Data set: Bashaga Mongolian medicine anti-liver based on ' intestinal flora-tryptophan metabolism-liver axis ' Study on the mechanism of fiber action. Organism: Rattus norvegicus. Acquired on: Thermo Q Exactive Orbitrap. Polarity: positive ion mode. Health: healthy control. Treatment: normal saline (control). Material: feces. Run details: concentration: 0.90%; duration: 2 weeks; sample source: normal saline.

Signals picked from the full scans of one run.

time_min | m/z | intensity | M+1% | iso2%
9.27 | 193.1591 | 8.4e5 | - | -
9.27 | 300.2898 | 7.3e5 | - | -
9.27 | 231.1746 | 6.5e5 | - | -
9.27 | 329.2838 | 6.1e5 | - | -
9.27 | 597.4126 | 6.0e5 | - | -
9.27 | 235.2059 | 6.0e5 | - | -
9.27 | 145.1014 | 5.8e5 | - | -
9.27 | 257.2265 | 5.8e5 | - | -
9.27 | 173.1329 | 5.8e5 | - | -
9.27 | 271.2057 | 5.5e5 | - | -
9.27 | 275.2008 | 5.4e5 | - | -
9.27 | 323.2220 | 5.4e5 | - | -
9.27 | 417.3367 | 5.1e5 | - | -
9.27 | 531.3663 | 4.2e5 | - | -
9.27 | 243.2110 | 4.2e5 | - | -
9.27 | 395.3676 | 3.5e5 | - | -
9.27 | 790.5510 | 3.2e5 | - | -
9.27 | 513.3571 | 2.5e5 | - | -
9.27 | 243.0025 | 2.4e5 | - | -
9.27 | 556.5304 | 2.2e5 | - | -
9.27 | 433.2705 | 2.0e5 | - | -
9.27 | 573.3176 | 2.0e5 | - | -
9.31 | 247.2059 | 2.3e6 | - | -
9.31 | 215.1796 | 1.7e6 | - | -
9.31 | 195.1747 | 1.6e6 | - | -
9.31 | 595.3968 | 1.6e6 | - | -
9.31 | 149.1327 | 1.4e6 | - | -
9.31 | 133.1014 | 1.1e6 | - | -
9.31 | 187.1484 | 1.0e6 | - | -
9.31 | 737.5036 | 8.8e5 | 52 | -
9.31 | 119.0860 | 8.7e5 | - | -
9.31 | 159.1171 | 8.6e5 | - | -
9.31 | 200.2277 | 7.7e5 | - | -
9.31 | 121.1015 | 7.1e5 | - | -
9.31 | 661.4643 | 7.1e5 | 39 | -
9.31 | 259.2058 | 7.0e5 | - | -
9.31 | 261.2215 | 6.2e5 | - | -
9.31 | 205.1953 | 5.9e5 | - | -
9.31 | 257.1901 | 5.5e5 | - | -
9.31 | 313.2526 | 5.0e5 | - | -
9.31 | 602.3351 | 4.9e5 | - | -
9.31 | 139.1120 | 3.6e5 | - | -
9.31 | 123.1172 | 3.4e5 | - | -
9.31 | 219.2110 | 3.2e5 | - | -
9.31 | 107.0860 | 3.1e5 | - | -
9.31 | 137.1327 | 2.5e5 | - | -
9.31 | 759.4979 | 2.3e5 | - | -
9.31 | 142.9914 | 2.0e5 | - | -
9.35 | 492.3778 | 9.8e5 | - | -
9.35 | 693.4746 | 7.0e5 | - | -
9.35 | 341.2301 | 7.0e5 | - | -
9.35 | 403.2839 | 6.0e5 | - | -
9.35 | 671.4937 | 5.1e5 | - | -
9.35 | 746.5254 | 3.7e5 | - | -
9.35 | 397.3430 | 1.6e5 | - | -
9.38 | 340.2849 | 2.2e6 | 21 | -
9.38 | 469.3294 | 1.3e6 | 42 | -
9.38 | 429.3366 | 8.6e5 | - | -
9.38 | 403.3573 | 8.0e5 | - | -
9.38 | 132.0354 | 6.0e5 | - | -
9.38 | 627.4678 | 5.6e5 | - | -
9.38 | 501.3560 | 4.7e5 | - | -
9.38 | 499.3240 | 4.1e5 | - | -
9.38 | 525.3400 | 3.8e5 | - | -
9.38 | 479.2774 | 3.1e5 | - | -
9.38 | 543.3689 | 2.2e5 | - | -
9.42 | 388.2226 | 1.2e6 | 41 | -
9.42 | 649.4497 | 1.1e6 | - | -
9.42 | 550.3873 | 8.4e5 | - | -
9.42 | 702.4999 | 6.6e5 | - | -
9.42 | 255.2322 | 5.3e5 | - | -
9.42 | 237.2215 | 5.1e5 | - | -
9.42 | 775.4380 | 4.5e5 | 46 | -
9.42 | 391.2845 | 2.8e5 | - | -
9.42 | 461.3628 | 1.7e5 | - | -
9.42 | 267.9784 | 1.5e5 | - | -
9.42 | 444.3560 | 1.3e5 | - | -
9.45 | 481.3659 | 1.7e6 | - | -
9.45 | 658.4738 | 1.2e6 | - | -
9.45 | 605.4236 | 9.4e5 | - | -
9.45 | 397.3103 | 5.7e5 | - | -
9.45 | 438.3662 | 4.1e5 | - | -
9.45 | 269.2478 | 3.7e5 | - | -
9.45 | 130.1553 | 3.0e5 | - | -
9.45 | 924.1039 | 2.3e5 | - | -
9.45 | 435.2509 | 1.8e5 | - | -
9.45 | 243.1205 | 1.6e5 | - | -
9.45 | 214.2534 | 1.5e5 | - | -
9.45 | 528.3178 | 1.3e5 | - | -
9.49 | 455.3522 | 1.4e6 | - | -
9.49 | 423.2896 | 6.9e5 | - | -
9.49 | 561.3973 | 6.1e5 | - | -
9.49 | 481.3292 | 2.6e5 | - | -
9.49 | 329.1573 | 2.4e5 | - | -
9.49 | 453.2612 | 2.2e5 | - | -
9.49 | 147.1211 | 1.5e5 | - | -
9.53 | 358.2953 | 1.1e6 | - | -
9.53 | 391.3208 | 1.0e6 | - | -
9.53 | 517.3716 | 7.6e5 | - | -
9.53 | 353.2669 | 4.2e5 | - | -
